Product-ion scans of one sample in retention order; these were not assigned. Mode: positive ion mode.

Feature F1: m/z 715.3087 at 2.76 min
89.061 -- 31
133.086 -- 50
195.113 -- 49
213.123 -- 240
310.176 -- 999
406.143 -- 54
441.214 -- 53
503.196 -- 93
655.380 -- 64
685.909 -- 77
715.309 -- 196

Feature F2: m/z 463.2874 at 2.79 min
87.046 -- 203
89.061 -- 865
133.086 -- 875
155.069 -- 212
157.063 -- 126
175.098 -- 123
177.112 -- 607
181.099 -- 240
195.121 -- 162
199.100 -- 339
221.137 -- 208
239.150 -- 362
283.172 -- 496
287.141 -- 158
302.199 -- 216
312.206 -- 247
326.001 -- 196
327.203 -- 126
330.208 -- 394
331.176 -- 226
341.019 -- 444
342.011 -- 201
342.029 -- 202
371.231 -- 239
391.162 -- 153
392.156 -- 359
392.174 -- 232
405.243 -- 219
415.252 -- 126
419.255 -- 190
428.187 -- 764
430.093 -- 161
430.125 -- 129
446.110 -- 131
446.194 -- 999
459.287 -- 249

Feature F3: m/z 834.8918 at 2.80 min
175.117 -- 17
189.083 -- 23
217.078 -- 22
242.114 -- 26
256.098 -- 16
288.203 -- 133
375.161 -- 24
430.165 -- 16
440.175 -- 35
458.190 -- 52
459.201 -- 19
460.246 -- 25
476.202 -- 19
517.277 -- 84
588.311 -- 107
588.333 -- 26
589.291 -- 16
589.336 -- 24
591.258 -- 21
656.259 -- 25
674.260 -- 62
699.334 -- 28
717.346 -- 267
718.367 -- 32
816.875 -- 34
821.340 -- 26
821.372 -- 17
825.893 -- 97
826.364 -- 25
826.488 -- 26
830.391 -- 24
830.417 -- 95
830.455 -- 60
830.502 -- 21
831.461 -- 17
834.886 -- 999

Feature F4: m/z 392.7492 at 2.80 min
58.045 -- 57
73.031 -- 229
80.056 -- 79
87.046 -- 102
89.062 -- 999
102.068 -- 91
124.081 -- 111
131.072 -- 36
133.087 -- 789
134.090 -- 43
146.095 -- 79
155.100 -- 86
175.096 -- 33
177.113 -- 309
199.125 -- 48
221.142 -- 138
265.159 -- 51
309.188 -- 33
362.222 -- 37
384.233 -- 40

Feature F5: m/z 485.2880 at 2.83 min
87.047 -- 293
89.060 -- 739
133.086 -- 531
155.069 -- 157
177.112 -- 217
199.098 -- 162
217.102 -- 112
261.139 -- 335
277.097 -- 112
287.147 -- 227
305.154 -- 334
331.175 -- 175
349.181 -- 425
371.154 -- 178
387.220 -- 135
393.211 -- 669
393.248 -- 150
394.215 -- 125
437.242 -- 985
473.935 -- 360
474.264 -- 119
481.262 -- 999
481.778 -- 166

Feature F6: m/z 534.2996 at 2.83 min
89.060 -- 627
133.086 -- 632
177.112 -- 281
217.103 -- 244
261.130 -- 424
283.178 -- 210
305.154 -- 363
349.183 -- 735
375.187 -- 271
393.210 -- 999
433.195 -- 258
437.230 -- 896
481.259 -- 853
482.257 -- 237
495.236 -- 192
505.262 -- 339
525.293 -- 863

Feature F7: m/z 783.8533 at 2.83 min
89.061 -- 9
129.103 -- 67
133.088 -- 17
213.088 -- 16
226.119 -- 28
240.134 -- 26
244.129 -- 16
281.112 -- 10
344.137 -- 11
355.165 -- 16
409.212 -- 33
415.163 -- 18
516.223 -- 8
538.257 -- 25
544.204 -- 36
545.201 -- 10
567.246 -- 14
585.246 -- 22
651.339 -- 14
657.286 -- 13
658.291 -- 9
708.324 -- 8
716.284 -- 15
717.340 -- 43
717.833 -- 12
767.468 -- 58
774.849 -- 20
774.963 -- 12
775.344 -- 8
775.490 -- 9
780.384 -- 14
781.372 -- 14
783.855 -- 999

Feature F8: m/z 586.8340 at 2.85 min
89.061 -- 226
133.087 -- 217
155.068 -- 73
177.112 -- 100
199.096 -- 65
217.107 -- 127
261.132 -- 223
287.157 -- 64
305.157 -- 248
331.170 -- 80
349.183 -- 365
391.189 -- 68
393.208 -- 464
415.198 -- 60
419.221 -- 82
437.237 -- 670
463.267 -- 69
477.229 -- 135
481.262 -- 590
503.254 -- 60
521.253 -- 126
525.287 -- 483
534.309 -- 59
547.275 -- 68
555.288 -- 80
556.810 -- 64
564.777 -- 61
565.284 -- 155
569.314 -- 278
578.325 -- 999
578.815 -- 173

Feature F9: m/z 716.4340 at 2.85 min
87.046 -- 46
89.061 -- 294
131.071 -- 35
133.086 -- 460
155.070 -- 47
175.096 -- 36
177.113 -- 291
195.121 -- 41
199.096 -- 40
221.139 -- 62
239.147 -- 90
243.124 -- 59
283.174 -- 109
287.148 -- 75
327.201 -- 102
331.175 -- 75
371.226 -- 92
375.203 -- 55
415.253 -- 93
419.231 -- 90
459.279 -- 71
463.253 -- 63
476.301 -- 34
503.302 -- 58
507.277 -- 42
520.335 -- 41
547.330 -- 64
551.309 -- 55
591.362 -- 44
677.397 -- 60
677.892 -- 39
699.405 -- 470
699.911 -- 169
707.924 -- 999
708.422 -- 412
716.436 -- 753

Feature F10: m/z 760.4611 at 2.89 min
87.045 -- 40
89.061 -- 199
131.070 -- 36
133.086 -- 413
155.070 -- 30
175.095 -- 50
177.112 -- 203
195.122 -- 39
221.137 -- 47
239.148 -- 56
243.121 -- 43
283.175 -- 76
287.152 -- 64
309.191 -- 31
327.200 -- 82
331.175 -- 45
371.227 -- 85
375.197 -- 75
415.252 -- 57
419.230 -- 61
459.276 -- 52
463.252 -- 60
503.299 -- 31
507.277 -- 57
520.322 -- 34
547.334 -- 32
551.305 -- 41
595.333 -- 32
721.425 -- 39
721.932 -- 36
730.441 -- 123
743.434 -- 370
743.933 -- 116
751.947 -- 993
752.450 -- 342
760.461 -- 999

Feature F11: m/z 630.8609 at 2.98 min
89.061 -- 207
133.086 -- 249
177.113 -- 111
199.095 -- 44
217.103 -- 68
243.120 -- 47
261.130 -- 173
287.147 -- 76
305.157 -- 209
331.174 -- 43
349.184 -- 254
350.189 -- 41
375.205 -- 40
393.209 -- 412
437.234 -- 612
477.234 -- 60
481.259 -- 639
482.270 -- 41
507.263 -- 39
525.286 -- 454
526.295 -- 47
547.272 -- 50
565.287 -- 67
567.295 -- 40
569.316 -- 322
578.324 -- 49
608.811 -- 51
609.309 -- 142
613.341 -- 155
622.347 -- 999
622.849 -- 306

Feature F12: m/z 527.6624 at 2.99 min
73.030 -- 38
87.046 -- 201
89.061 -- 838
111.045 -- 91
113.058 -- 54
125.061 -- 39
131.072 -- 61
133.087 -- 999
137.061 -- 77
151.099 -- 57
155.073 -- 87
175.094 -- 78
177.113 -- 429
178.112 -- 41
195.124 -- 101
199.097 -- 45
219.118 -- 46
221.140 -- 108
239.151 -- 167
243.128 -- 107
283.177 -- 151
287.150 -- 76
327.203 -- 136
331.184 -- 67
351.203 -- 52
371.231 -- 159
375.202 -- 59
415.260 -- 149
419.228 -- 81
420.234 -- 47
459.284 -- 233
503.312 -- 180
507.295 -- 39
510.979 -- 73
516.312 -- 142
521.983 -- 48

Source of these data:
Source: Homo sapiens
Acquired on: Q-Tof Premier
Study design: Serum metabolomics of human samples analysed by LC-MS on a Q-Tof Premier.
Material: serum
Method: Q-Tof Premier
Project: serum metabolomics
